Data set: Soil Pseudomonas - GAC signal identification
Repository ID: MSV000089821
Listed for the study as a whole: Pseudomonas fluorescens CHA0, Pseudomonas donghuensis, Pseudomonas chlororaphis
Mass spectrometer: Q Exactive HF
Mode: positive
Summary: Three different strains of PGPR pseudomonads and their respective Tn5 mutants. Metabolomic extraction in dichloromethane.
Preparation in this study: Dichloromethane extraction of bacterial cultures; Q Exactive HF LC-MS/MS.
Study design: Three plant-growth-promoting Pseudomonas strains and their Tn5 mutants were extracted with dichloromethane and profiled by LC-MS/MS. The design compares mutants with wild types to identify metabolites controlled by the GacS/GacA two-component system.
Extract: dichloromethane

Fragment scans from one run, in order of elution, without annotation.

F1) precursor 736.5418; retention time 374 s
607.3898 37
551.3275 58
495.2651 110
439.2025 61
383.1400 42
327.0774 21
74.0969 999
57.0705 130

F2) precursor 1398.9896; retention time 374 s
664.4550 268
663.4529 278
608.3932 303
607.3878 414
552.3309 329
551.3303 479
496.2676 527
495.2651 999
440.2056 236
439.2024 540
384.1435 67
383.2649 37
383.1396 320
327.0775 155
288.2710 42
224.9250 74
107.9897 38

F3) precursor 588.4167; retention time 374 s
515.3288 27
459.2649 56
403.2025 120
347.1400 69
291.0774 43
74.0969 999
57.0705 119

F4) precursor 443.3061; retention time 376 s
443.3038 108
387.2441 999
331.1814 358
275.1201 51
237.1399 174
225.0397 21
57.0705 133

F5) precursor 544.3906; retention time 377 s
471.3011 154
415.2403 112
359.1767 124
303.3165 27
303.1136 39
74.0969 999
57.0705 142

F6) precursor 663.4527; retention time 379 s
607.3898 83
551.3278 372
495.2651 999
439.2027 619
383.1400 452
327.0775 330
251.0468 28
57.0705 213
55.0278 36

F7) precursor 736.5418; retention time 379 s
607.3903 34
551.3273 59
495.2652 105
439.2028 66
383.1401 42
327.0776 22
74.0969 999
57.0705 137

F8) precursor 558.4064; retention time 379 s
485.3174 59
429.2545 217
373.1921 101
317.1290 57
74.0969 999
57.0705 122

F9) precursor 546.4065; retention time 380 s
473.3167 32
417.2546 86
361.1922 201
305.1296 88
249.0673 41
74.0969 999
57.0705 119

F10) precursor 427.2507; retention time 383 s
427.2508 579
363.1464 29
347.1513 28
315.0733 44
303.3206 21
299.0786 34
297.0640 187
295.0844 88
281.0684 215
279.0901 94
265.0735 254
248.9900 125
247.0117 353
232.9964 313
230.9811 98
229.0012 999
223.0293 23
218.7586 32
217.0012 60
215.0098 21
214.9858 569
213.0061 325
212.9718 21
210.9897 27
198.9909 233
197.0112 233
81.0704 66

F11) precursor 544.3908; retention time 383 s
499.3319 250
445.2744 23
443.2704 999
427.6652 20
387.2076 534
331.1454 307
303.3445 33
303.3067 36
275.0822 59
86.0967 37
74.0968 46
57.0705 121

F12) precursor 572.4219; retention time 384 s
499.3329 92
443.2700 285
387.2075 145
331.1451 96
74.0969 999
57.0705 116

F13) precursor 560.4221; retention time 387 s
487.3326 58
431.2710 130
375.2079 310
319.1454 158
263.0828 73
74.0969 999
57.0705 117

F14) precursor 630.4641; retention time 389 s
557.3741 53
501.3102 153
483.3002 52
445.2489 215
427.2332 55
416.4138 37
389.1876 111
333.1241 73
303.3407 36
295.1456 57
225.0422 53
175.1694 34
74.0969 999
57.0705 157

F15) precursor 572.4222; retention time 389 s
499.3312 138
443.2696 221
387.2074 183
331.1458 73
275.0810 28
225.8626 29
74.0969 999
57.0705 131

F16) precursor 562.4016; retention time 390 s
489.3123 172
433.2495 335
377.1873 113
283.1441 25
227.0833 24
219.0668 81
74.0969 999
57.0705 133

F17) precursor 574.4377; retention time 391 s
501.3476 64
445.2860 160
389.2233 435
333.1608 189
277.0982 92
74.0969 999
57.0705 133

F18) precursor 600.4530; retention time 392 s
527.3651 121
471.3017 459
415.2385 267
359.1758 144
303.1149 47
74.0969 999
57.0705 142

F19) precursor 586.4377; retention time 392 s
513.3474 81
457.2858 351
401.2233 356
401.1666 21
345.1611 190
303.3264 28
289.0979 110
218.8687 61
218.8416 49
86.0967 33
74.0969 999
57.0705 171

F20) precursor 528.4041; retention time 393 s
472.3056 648
471.3003 105
416.2433 401
415.2380 145
368.2323 223
367.2267 85
364.9710 63
360.1786 241
359.1758 86
353.2095 191
349.2166 125
304.1168 82
303.3080 60
74.0969 999
57.0706 304

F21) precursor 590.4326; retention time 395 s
419.2339 68
363.1709 149
307.1087 114
251.0465 89
74.0969 999
57.0706 111

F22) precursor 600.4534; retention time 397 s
527.3635 122
516.3948 25
471.3015 479
415.2393 285
359.1777 180
303.3482 29
303.3137 52
105.9245 21
104.9877 26
74.0970 999
68.0721 21
57.0705 148

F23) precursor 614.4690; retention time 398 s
541.3798 167
485.3172 444
429.2546 282
373.1919 175
317.1294 43
74.0969 999
57.0705 141

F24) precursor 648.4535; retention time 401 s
575.3688 115
519.3027 246
474.3720 64
463.2357 72
435.0332 69
357.1595 112
301.0989 89
225.0449 84
216.1081 54
74.0970 999
57.0705 166
50.0034 57

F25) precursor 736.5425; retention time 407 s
663.4542 138
607.3906 162
551.3281 319
495.2647 172
439.2045 86
383.1405 31
345.1610 38
289.0988 21
74.0970 999
57.0705 165

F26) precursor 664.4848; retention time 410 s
608.3924 148
607.3859 24
591.3955 169
552.3306 302
551.3268 76
535.3337 399
496.2694 137
495.2607 51
479.2705 999
440.2095 68
439.2001 36
423.2076 411
423.1458 23
367.1450 178
347.1749 28
346.1638 32
345.1605 36
290.1009 20
289.0990 24
220.0120 51
74.0969 668
57.0705 182

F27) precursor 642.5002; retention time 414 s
569.4125 175
513.3489 477
457.2872 270
402.3840 32
401.2224 197
220.9431 29
105.0746 34
74.0969 999
67.0238 34
57.0705 134
55.0082 37

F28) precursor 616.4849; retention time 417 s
543.3933 95
487.3315 228
431.2704 594
375.2077 228
319.1445 127
74.0970 999
57.0705 142

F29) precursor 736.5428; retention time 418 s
663.4558 75
607.3911 127
551.3288 179
495.2641 139
439.2033 57
383.1396 37
74.0969 999
57.0705 121

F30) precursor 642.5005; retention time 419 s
569.4083 225
561.9658 27
513.3483 600
457.2861 396
401.2229 220
345.1607 60
225.0364 24
74.0969 999
57.0705 175

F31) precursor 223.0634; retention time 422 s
218.6967 999
123.1915 195
92.0661 148

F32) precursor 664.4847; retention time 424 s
591.4014 44
535.3371 198
516.8481 51
479.2697 443
423.2061 188
367.1434 124
317.3381 43
297.0081 41
290.9827 54
225.0293 72
74.0969 999
57.0705 162
56.9955 44

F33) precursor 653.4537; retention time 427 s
653.4538 999
635.4388 299
596.3822 526
581.3586 73
546.6674 56
272.2854 63
250.2871 55
125.9261 47
50.0448 46

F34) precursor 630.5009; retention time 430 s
557.4091 78
501.3471 220
445.2863 492
389.2226 250
333.1598 125
301.2495 59
225.0354 108
193.7828 57
87.9570 60
74.0969 999
57.0706 180

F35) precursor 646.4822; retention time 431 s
515.2867 37
503.0267 40
489.3370 53
433.2726 152
377.2110 96
225.0175 60
74.0969 999
57.0705 377

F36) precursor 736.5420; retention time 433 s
607.3845 58
585.7248 24
551.3267 74
495.2624 113
457.3883 21
439.2010 78
376.9412 23
338.0230 23
303.3257 27
220.2325 93
187.1840 23
158.9637 23
121.1171 27
74.0969 999
57.0705 128

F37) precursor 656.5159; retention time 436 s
583.4273 247
527.3640 539
471.3017 442
415.2381 174
401.2231 39
369.6784 21
359.1751 61
74.0969 999
57.0705 153

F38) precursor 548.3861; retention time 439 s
329.1755 32
303.3311 34
231.0579 29
220.9707 133
217.9214 35
136.0253 35
117.1381 33
74.0969 999
57.0706 115

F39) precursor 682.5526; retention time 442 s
271.1435 36
215.0827 152
159.0204 111
74.0969 999
57.0705 139

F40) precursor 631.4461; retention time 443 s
586.4340 71
530.3730 155
474.3117 317
418.2483 142
401.3885 34
362.1868 96
306.1231 39
293.1270 999
237.0650 40
225.0227 65
209.7842 34
127.0929 29
121.0546 34
107.9207 32
84.9643 32
74.0967 124
57.0704 47
55.9330 29
